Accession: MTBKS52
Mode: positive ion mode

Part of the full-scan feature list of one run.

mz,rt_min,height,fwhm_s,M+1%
624.641,16.93,2.7e1,3,-
548.510,16.93,2.3e1,5,-
644.607,16.93,2.1e1,4,-
589.552,16.93,1.9e1,4,-
506.475,16.93,1.6e1,5,-
265.973,16.94,1.2e1,6,-
751.532,16.94,7.1e0,4,-
278.218,16.95,2.9e1,3,-
595.592,16.95,2.3e1,3,-
546.521,16.95,1.4e1,4,-
399.323,16.95,1.3e1,3,-
391.302,16.96,2.8e1,4,-
651.660,16.96,1.4e1,5,-
249.174,16.97,3.7e1,6,-
173.138,16.97,2.9e1,6,-
699.696,16.97,9.1e0,5,-
336.330,16.98,3.0e1,5,-
184.176,16.98,2.1e1,4,-
539.547,16.98,1.5e1,4,-
339.654,16.99,5.1e1,4,-
340.786,16.99,5.0e1,2,-
198.189,16.99,3.8e1,4,-
567.569,16.99,1.3e1,3,-
171.152,16.99,9.2e0,3,-
650.665,17.00,4.3e1,7,-
209.161,17.00,2.9e1,7,-
191.147,17.00,2.2e1,4,-
573.514,17.00,1.7e1,5,-
170.157,17.00,1.3e1,4,-
643.592,17.00,1.3e1,7,-
175.152,17.01,4.1e1,6,-
212.205,17.01,2.9e1,6,-
575.421,17.01,1.1e1,6,-
586.541,17.01,1.0e1,5,-
229.199,17.01,3.3e1,4,-
531.394,17.02,2.0e1,5,-
341.901,17.02,1.9e1,3,-
111.024,17.02,1.5e1,3,-
635.611,17.04,2.5e1,4,-
614.547,17.04,2.3e1,4,-
598.619,17.04,1.9e1,3,-
811.687,17.04,1.6e1,5,-
806.743,17.05,9.1e0,5,-
610.618,17.06,4.1e1,5,-
368.396,17.06,3.2e1,4,-
563.526,17.06,2.5e1,8,-
546.498,17.06,1.4e1,4,-
229.148,17.06,1.3e1,5,-
578.562,17.06,4.6e1,5,-
413.278,17.06,3.9e1,9,36
648.647,17.06,3.9e1,3,-
391.291,17.06,3.3e1,4,-
581.579,17.06,3.2e1,6,-
690.689,17.06,2.8e1,6,-
562.546,17.07,3.0e1,5,-
688.676,17.07,3.0e1,3,-
635.636,17.07,2.8e1,4,-
594.599,17.08,4.5e1,8,-
576.556,17.08,4.1e1,11,-
634.636,17.08,3.9e1,6,-
636.648,17.08,3.5e1,3,-
623.614,17.08,2.9e1,5,-
714.689,17.08,2.1e1,7,-
355.284,17.08,1.6e1,5,-
584.618,17.08,1.3e1,5,-
147.935,17.08,1.3e1,4,-
618.594,17.09,4.4e1,6,-
604.581,17.09,4.3e1,9,-
568.576,17.09,4.2e1,4,-
619.601,17.09,3.8e1,4,-
582.588,17.09,3.8e1,4,-
662.651,17.09,3.5e1,4,-
624.658,17.09,3.0e1,4,-
603.565,17.09,2.7e1,4,-
524.524,17.09,2.7e1,4,-
657.609,17.09,2.5e1,4,-
656.616,17.09,2.1e1,4,-
625.647,17.09,1.7e1,5,-
215.130,17.09,1.7e1,5,-
619.448,17.09,1.5e1,4,-
112.108,17.09,1.1e1,3,-
660.665,17.10,2.9e1,4,-
566.557,17.11,4.3e1,7,-
646.638,17.11,3.5e1,4,-
621.609,17.11,3.1e1,5,-
743.518,17.11,2.8e1,6,-
600.556,17.11,2.8e1,5,-
443.344,17.12,2.9e1,8,-
678.686,17.12,2.9e1,3,-
699.230,17.12,1.9e1,5,-
556.583,17.12,1.6e1,5,-
744.724,17.12,1.5e1,3,-
684.222,17.12,2.8e1,8,-
647.635,17.12,2.7e1,7,-
533.489,17.12,2.2e1,4,-
508.484,17.12,2.1e1,3,-
558.527,17.12,1.7e1,6,-
694.716,17.12,1.4e1,3,-
608.609,17.13,5.3e1,10,-
661.646,17.13,3.2e1,13,-
